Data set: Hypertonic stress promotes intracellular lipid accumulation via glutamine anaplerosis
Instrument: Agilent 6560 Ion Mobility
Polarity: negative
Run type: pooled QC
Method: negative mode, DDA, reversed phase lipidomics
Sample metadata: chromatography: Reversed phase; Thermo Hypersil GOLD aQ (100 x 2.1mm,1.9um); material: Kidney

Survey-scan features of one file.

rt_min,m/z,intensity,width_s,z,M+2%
15.88,621.0342,3.4e3,44,-,-
15.89,401.0070,4.2e3,12,-,-
15.89,363.0058,4.1e3,7,-,-
15.89,276.9946,3.9e3,31,-,-
15.89,359.0031,3.9e3,46,-,-
15.89,391.0065,3.8e3,30,-,-
15.89,597.0282,3.8e3,26,-,-
15.89,705.0448,3.7e3,18,-,-
15.89,286.9952,3.6e3,30,-,-
15.89,469.0233,3.6e3,11,-,-
15.89,773.0472,3.4e3,46,-,-
15.89,403.0116,3.4e3,35,-,-
15.89,699.0400,3.3e3,23,-,-
15.90,741.0401,3.6e3,50,-,-
15.90,1194.9230,3.6e3,36,-,-
15.90,669.0352,3.6e3,41,-,-
15.90,353.0071,3.5e3,16,-,-
15.90,298.9925,3.5e3,5,-,-
15.90,523.0211,3.4e3,20,-,-
15.90,395.0120,3.4e3,5,-,-
15.92,814.6328,9.0e3,8,1,-
15.92,938.6836,8.4e3,11,1,-
15.92,817.7974,5.1e3,35,1,-
15.92,417.0096,3.9e3,21,-,-
15.92,815.7852,3.7e3,17,-,-
15.92,617.0212,3.6e3,11,-,-
15.92,803.0469,3.4e3,23,-,-
15.93,852.6149,7.6e3,4,1,-
15.93,845.7942,5.6e3,8,-,-
15.93,351.0048,4.5e3,21,-,-
15.93,465.0182,4.1e3,18,-,-
15.93,515.0221,3.8e3,46,-,-
15.93,421.0140,3.7e3,24,-,-
15.93,383.0117,3.6e3,34,-,-
15.93,737.0426,3.6e3,46,-,-
15.93,831.0520,3.4e3,30,-,-
15.93,655.0365,3.3e3,21,-,-
15.94,821.0501,3.5e3,69,-,-
15.94,345.0032,3.5e3,17,-,-
15.94,379.0076,3.4e3,10,-,-
15.94,437.0181,3.4e3,35,-,-
15.94,325.0007,3.4e3,12,-,-
15.95,988.7682,5.8e3,13,-,-
15.95,355.0151,4.4e3,5,-,-
15.95,415.0128,3.7e3,4,-,-
15.95,573.0242,3.5e3,12,-,-
15.95,323.0053,3.5e3,5,-,-
15.95,455.0176,3.4e3,5,-,-
15.99,684.6061,9.9e3,6,1,41
15.99,711.6252,9.8e3,7,1,-
15.99,940.6911,9.3e3,12,1,-
15.99,833.7957,8.7e3,14,1,-
15.99,176.9981,4.0e3,50,-,-
16.00,813.6560,5.0e3,9,-,-
16.00,989.7744,3.8e3,8,-,-
16.00,209.0034,3.6e3,30,-,-
16.00,794.6277,3.5e3,7,-,-
16.01,1496.2949,6.8e3,6,1,43
16.03,876.6815,8.7e3,19,-,-
16.03,812.6509,8.5e3,12,-,-
16.03,832.6078,7.7e3,68,-,-
16.03,1601.3252,4.5e3,8,-,-
16.06,760.6222,7.5e3,8,1,-
16.06,1687.3642,7.1e3,12,1,69
16.06,800.6707,5.3e3,22,-,-
16.06,1648.3204,3.9e3,12,1,61
16.07,1602.3305,5.0e3,7,1,-
16.08,866.6637,5.1e3,20,-,-
16.08,1636.3376,3.4e3,11,-,-
16.10,850.6677,6.4e3,22,1,-
16.10,1030.7858,4.9e3,11,1,-
16.10,829.7988,4.5e3,15,1,-
16.11,1543.3818,5.2e3,4,1,-
16.12,313.0783,1.0e4,7,1,29
16.12,799.6691,8.4e3,19,-,-
16.12,165.0406,8.3e3,6,-,-
16.12,854.6577,3.5e3,11,1,-
16.12,867.6683,3.3e3,17,-,-
16.13,877.6848,3.6e3,23,-,-
16.13,831.8065,3.5e3,20,-,-
16.14,910.7264,3.4e3,7,1,-
16.17,863.6544,4.3e3,19,-,-
16.17,583.0342,3.5e3,6,-,-
16.18,896.6389,4.3e3,8,1,-
16.18,884.7172,3.7e3,7,-,-
16.19,1643.3382,5.0e3,7,1,53
16.21,722.6672,3.8e3,7,-,-
16.22,269.0014,3.9e3,6,-,-
16.22,431.0057,3.5e3,15,-,-
16.22,848.8058,3.4e3,25,-,-
16.23,985.7480,4.4e3,7,-,-
16.24,577.5922,4.2e3,26,-,-
16.24,393.0080,3.6e3,9,-,-
16.24,363.0097,3.5e3,23,-,-
16.24,247.0004,3.4e3,12,-,-
16.26,591.6070,4.2e3,25,-,-
16.26,477.0162,3.7e3,20,-,-
16.26,417.0157,3.5e3,18,-,-
16.27,579.0238,3.8e3,10,-,-
16.27,519.0234,3.7e3,21,-,-
16.27,447.0159,3.4e3,16,-,-
16.27,687.0376,3.4e3,11,-,-
16.29,565.0230,4.1e3,9,-,-
16.29,351.0082,3.9e3,17,-,-
16.30,887.8405,4.1e3,25,1,-
16.30,330.9929,4.0e3,5,-,-
16.30,861.8225,3.7e3,23,-,-
16.30,1063.7953,3.4e3,11,1,-
16.31,1014.7874,7.0e3,14,1,-
16.31,407.0069,3.6e3,23,-,-
16.31,633.0321,3.5e3,18,-,-
16.33,680.6562,1.0e4,6,1,-
16.33,244.9866,3.8e3,9,-,-
16.33,307.0028,3.7e3,12,-,-
16.33,503.0268,3.4e3,11,-,-
16.33,483.0135,3.4e3,5,-,-
16.35,226.9963,4.1e3,28,-,-
16.35,661.0366,3.9e3,28,-,-
16.35,581.0188,3.6e3,13,-,-
16.35,305.0048,3.5e3,7,-,-
16.35,435.0095,3.5e3,13,-,-
16.35,597.0331,3.4e3,15,-,-
16.36,962.7581,5.4e3,8,1,-
16.36,845.6501,4.6e3,4,-,-
16.36,280.9974,4.3e3,12,-,-
16.36,461.0139,4.0e3,5,-,-
16.36,330.9989,3.9e3,8,-,-
16.36,375.0048,3.7e3,23,-,-
16.36,491.0155,3.4e3,13,-,-
16.36,387.0148,3.3e3,7,-,-
16.38,844.6129,7.8e3,74,-,-
16.38,803.7818,4.5e3,9,1,-
16.38,549.0205,3.8e3,11,-,-
16.38,895.0551,3.5e3,43,-,-
16.38,591.0329,3.3e3,47,-,-
16.39,313.0782,5.5e3,6,-,-
16.39,1618.4009,4.1e3,5,1,-
16.39,241.0087,3.7e3,38,-,-
16.39,605.0294,3.5e3,27,-,-
16.39,699.0415,3.4e3,22,-,-
16.41,165.0404,5.6e3,7,-,-
16.41,144.9918,4.8e3,132,-,-
16.41,597.0274,4.0e3,11,-,-
16.41,645.0278,3.6e3,18,-,-
16.41,611.0291,3.6e3,27,-,-
16.41,276.9932,3.5e3,12,-,-
16.41,385.0142,3.5e3,26,-,-
16.43,353.0017,3.9e3,12,-,-
16.43,493.0183,3.8e3,23,-,-
16.44,619.0291,3.8e3,70,-,-
16.44,268.9991,3.8e3,8,-,-
16.44,413.0110,3.7e3,20,-,-
16.44,289.0086,3.6e3,21,-,-
16.44,751.0488,3.6e3,22,-,-
16.44,425.0095,3.4e3,6,-,-
16.46,455.0157,4.8e3,92,-,-
16.46,693.0395,4.0e3,25,-,-
16.46,367.0056,3.8e3,14,-,-
16.46,789.0417,3.8e3,11,-,-
16.46,471.0156,3.6e3,30,-,-
16.46,489.0212,3.5e3,18,-,-
16.46,349.0026,3.4e3,9,-,-
16.46,393.0122,3.4e3,10,-,-
16.47,475.0163,4.1e3,25,-,-
16.47,833.6118,3.9e3,76,-,-
16.47,293.0014,3.7e3,11,-,-
16.47,767.0480,3.7e3,42,-,-
16.47,641.0299,3.7e3,14,-,-
16.47,517.0200,3.6e3,48,-,-
16.47,439.0133,3.5e3,10,-,-
16.48,319.0016,5.8e3,90,-,-
16.48,324.9989,4.0e3,20,-,-
16.48,247.0000,3.8e3,80,-,-
16.48,285.0006,3.7e3,13,-,-
16.48,343.0051,3.6e3,23,-,-
16.48,499.0190,3.6e3,16,-,-
16.48,280.9831,3.6e3,3,-,-
16.48,763.0446,3.3e3,50,-,-
16.50,405.0143,4.9e3,116,-,-
16.50,505.0192,4.4e3,127,-,-
16.50,507.0195,4.0e3,15,-,-
16.50,369.0032,4.0e3,21,-,-
16.50,469.0203,3.9e3,11,-,-
16.50,611.0346,3.9e3,8,-,-
16.50,515.0235,3.8e3,10,-,-
16.50,274.9981,3.8e3,29,-,-
16.51,990.7871,6.4e3,26,1,-
16.51,812.6531,5.1e3,9,1,-
16.51,531.0183,4.7e3,19,-,-
16.51,445.0119,4.2e3,22,-,-
16.51,559.0266,3.8e3,55,-,-
16.51,739.0426,3.6e3,47,-,-
16.51,633.0365,3.3e3,13,-,-
16.53,335.0021,4.6e3,31,-,-
16.53,467.0161,4.5e3,63,-,-
16.53,968.7687,4.1e3,9,1,-
16.53,665.0378,3.9e3,54,-,-
16.53,585.0305,3.7e3,44,-,-
16.53,713.0399,3.7e3,21,-,-
16.53,695.0352,3.7e3,51,-,-
16.53,349.0088,3.6e3,9,-,-
16.53,671.0340,3.5e3,17,-,-
16.53,479.0213,3.5e3,38,-,-
16.53,329.0044,3.5e3,34,-,-
16.53,919.0604,3.4e3,51,-,-
16.53,327.0080,3.4e3,9,-,-
16.54,1006.7815,6.0e3,32,1,-
16.54,483.0121,4.6e3,15,-,-
16.54,351.0052,4.5e3,22,-,-
16.54,563.0262,4.0e3,109,-,-
16.54,545.0192,4.0e3,36,-,-
16.54,431.0034,4.0e3,16,-,-
16.54,645.0219,3.8e3,7,-,-
16.54,549.0256,3.7e3,20,-,-
16.54,311.1688,3.6e3,31,-,-
16.54,845.6432,3.5e3,9,-,-
16.54,887.7150,3.5e3,9,-,-
16.54,565.0344,3.4e3,13,-,-
16.54,707.0416,3.4e3,31,-,-
16.55,1032.7991,6.0e3,9,1,-
16.55,875.8421,5.4e3,17,-,-
16.55,465.0168,5.0e3,30,-,-
16.55,473.0118,4.4e3,36,-,-
16.55,357.0046,4.3e3,34,-,-
16.55,519.0198,4.1e3,19,-,-
16.55,579.0221,4.0e3,7,-,-
16.55,513.0218,3.8e3,64,-,-
16.55,891.0578,3.6e3,35,-,-
16.55,823.0485,3.5e3,41,-,-
16.55,567.0264,3.4e3,22,-,-
16.55,557.0295,3.4e3,36,-,-
16.55,951.0626,3.4e3,40,-,-
16.57,401.0117,4.7e3,8,-,-
16.57,417.0131,4.2e3,27,-,-
16.57,1011.7707,4.2e3,7,-,-
16.57,789.0533,3.6e3,12,-,-
16.57,317.0022,3.5e3,15,-,-
16.59,629.0281,4.3e3,7,-,-
16.59,389.0088,4.2e3,31,-,-
16.59,1037.7872,4.1e3,7,-,-
16.59,451.0117,3.8e3,20,-,-
16.59,833.0493,3.7e3,39,-,-
16.59,709.0395,3.7e3,35,-,-
16.59,693.0357,3.6e3,22,-,-
16.60,330.9949,4.7e3,24,-,-
16.60,301.0060,4.2e3,27,-,-
16.60,675.0378,4.2e3,31,-,-
16.60,814.6693,4.2e3,8,-,-
16.60,493.0265,4.2e3,7,-,-
16.60,453.0158,4.0e3,16,-,-
16.60,447.0205,3.8e3,9,-,-
16.60,387.0130,3.8e3,16,-,-
16.60,703.0407,3.8e3,52,-,-
16.60,673.0377,3.7e3,36,-,-
16.60,685.0405,3.5e3,53,-,-
16.60,313.0076,3.5e3,29,-,-
16.60,425.0133,3.5e3,12,-,-
16.60,895.0470,3.4e3,8,-,-
16.62,537.0224,4.4e3,27,-,-
16.62,380.9983,3.9e3,5,-,-
16.62,543.0267,3.7e3,25,-,-
16.62,691.0367,3.6e3,24,-,-
16.62,581.0218,3.5e3,20,-,-
16.62,411.0098,3.4e3,7,-,-
16.62,507.0278,3.3e3,7,-,-
16.63,1065.8097,5.1e3,11,1,-
16.63,449.0163,4.5e3,41,-,-
16.63,192.9906,4.4e3,78,-,-
16.63,441.0124,4.2e3,15,-,-
16.63,427.0131,4.0e3,46,-,-
16.63,273.1346,3.9e3,56,-,-
16.65,1013.7781,5.7e3,8,1,-
16.65,355.0123,5.1e3,109,-,-
16.65,1004.7704,4.3e3,8,1,-
16.65,325.1853,4.2e3,66,-,-
16.65,481.0180,3.9e3,12,-,-
16.65,681.0377,3.7e3,14,-,-
16.66,239.0593,9.0e3,6,-,-
16.66,313.0785,4.8e3,6,-,-
16.66,561.0274,4.7e3,50,-,-
16.66,637.0339,4.0e3,36,-,-
16.66,811.0495,4.0e3,62,-,-
16.66,1692.4194,3.9e3,4,1,106
16.66,699.0433,3.7e3,35,-,-
16.66,631.0263,3.6e3,27,-,-
16.68,323.0103,6.1e3,57,-,-
16.68,259.0009,5.5e3,63,-,-
16.68,966.7859,5.5e3,15,1,-
16.68,395.0099,4.5e3,48,-,-
16.68,276.9935,4.0e3,25,-,-
16.68,655.0351,4.0e3,45,-,-
16.68,1294.9171,3.7e3,78,-,-
16.68,791.0450,3.7e3,24,-,-
16.68,749.0441,3.6e3,45,-,-
16.68,297.0017,3.4e3,9,-,-
16.69,487.0204,5.1e3,42,-,-
16.69,321.0041,3.8e3,13,-,-
16.69,298.9964,3.7e3,13,-,-
16.69,242.9906,3.6e3,8,-,-
16.69,785.0502,3.6e3,40,-,-
16.69,651.0367,3.5e3,40,-,-
16.70,940.7705,1.0e4,11,1,-
16.70,433.0122,5.1e3,36,-,-
16.70,657.0355,4.1e3,34,-,-
16.70,474.2859,4.0e3,77,-,-
16.70,503.0181,4.0e3,49,-,-
16.70,547.0271,3.9e3,12,-,-
16.70,777.0448,3.9e3,104,-,-
16.70,645.0305,3.8e3,23,-,-
16.70,745.0385,3.4e3,48,-,-
16.72,1016.8038,4.5e3,17,-,-
16.72,705.0402,4.1e3,48,-,-
16.72,365.0110,3.9e3,33,-,-
16.72,627.0325,3.6e3,73,-,-
16.72,463.0152,3.6e3,10,-,-
16.72,393.0107,3.5e3,37,-,-
16.73,1008.7987,9.8e3,10,1,29
16.73,230.9872,5.5e3,58,-,-
16.73,391.0057,4.8e3,38,-,-
16.73,313.0059,4.7e3,7,-,-
16.73,421.0130,4.3e3,63,-,-
16.73,469.0189,4.3e3,38,-,-
16.73,623.0329,4.2e3,81,-,-
16.73,835.0512,4.1e3,100,-,-
16.73,555.0211,4.1e3,22,-,-
16.73,361.0076,4.0e3,30,-,-
16.73,519.0257,3.8e3,15,-,-
16.73,639.0345,3.7e3,136,-,-
16.73,231.0036,3.7e3,13,-,-
16.73,301.0013,3.4e3,12,-,-
16.73,669.0393,3.4e3,42,-,-
16.73,1033.0622,3.4e3,54,-,-
16.75,315.0078,5.2e3,32,-,-
16.75,423.0101,4.9e3,155,-,-
16.75,1244.9201,4.8e3,76,-,-
16.75,439.0180,3.8e3,15,-,-
16.75,430.9963,3.6e3,7,-,-
16.75,935.0597,3.5e3,27,-,-
16.76,194.9891,6.3e3,56,-,-
16.76,204.9905,4.6e3,104,-,-
16.76,611.0317,4.3e3,13,-,-
16.76,675.0369,4.2e3,109,-,-
16.76,719.0410,4.0e3,34,-,-
16.76,515.0167,3.8e3,6,-,-
16.76,599.0263,3.8e3,59,-,-
16.76,809.0486,3.7e3,94,-,-
16.76,747.0447,3.7e3,43,-,-
16.76,244.9906,3.7e3,12,-,-
16.78,831.8157,8.2e3,10,1,-
16.78,291.0061,6.4e3,80,-,-
16.78,269.0018,4.8e3,55,-,-
16.78,1094.9303,4.2e3,78,-,-
16.78,635.0278,3.9e3,18,-,-
16.78,535.0203,3.8e3,25,-,-
16.78,707.0430,3.7e3,20,-,-
16.78,547.0310,3.7e3,4,-,-
16.79,333.0075,4.5e3,36,-,-
16.79,415.0140,4.3e3,82,-,-
16.79,597.0309,4.2e3,20,-,-
16.79,226.9944,4.2e3,10,-,-
16.79,619.6394,3.9e3,28,-,-
16.79,459.0189,3.9e3,20,-,-
16.79,325.0007,3.8e3,8,-,-
16.79,353.0070,3.8e3,21,-,-
16.79,342.9969,3.8e3,10,-,-
16.79,579.0224,3.8e3,8,-,-
16.79,409.0096,3.7e3,24,-,-
16.79,531.0122,3.6e3,11,-,-
16.79,817.0499,3.6e3,109,-,-
16.79,295.0011,3.5e3,15,-,-
16.79,635.0365,3.5e3,21,-,-
16.81,359.0024,4.5e3,56,-,-
16.81,1370.9198,4.5e3,20,-,-
16.81,609.0373,4.3e3,11,-,-
16.81,481.0112,4.3e3,17,-,-
16.81,1343.9009,4.2e3,19,1,-
16.81,795.0389,4.0e3,8,-,-
16.81,781.0448,3.8e3,12,-,-
16.81,591.0282,3.6e3,27,-,-
16.81,553.0268,3.6e3,47,-,-
16.81,224.9972,3.5e3,37,-,-
16.81,729.0401,3.3e3,27,-,-
16.82,443.0127,4.2e3,41,-,-
16.82,264.9917,4.2e3,21,-,-
16.82,242.9885,4.2e3,38,-,-
16.82,755.0450,3.8e3,88,-,-
16.82,489.0160,3.4e3,18,-,-
16.84,577.0269,4.2e3,30,-,-
16.84,744.9551,3.9e3,86,-,-
16.84,715.0340,3.8e3,8,-,-
16.84,349.0064,3.7e3,17,-,-
16.84,543.0265,3.7e3,64,-,-
16.84,441.0140,3.7e3,16,-,-
16.86,1369.9156,5.0e3,18,-,-
16.86,281.0006,4.8e3,8,-,-
16.86,661.0359,4.1e3,144,-,-
16.86,733.0433,3.9e3,75,-,-
16.86,545.0167,3.7e3,31,-,-
16.86,587.0330,3.7e3,14,-,-
16.86,849.0531,3.5e3,22,-,-
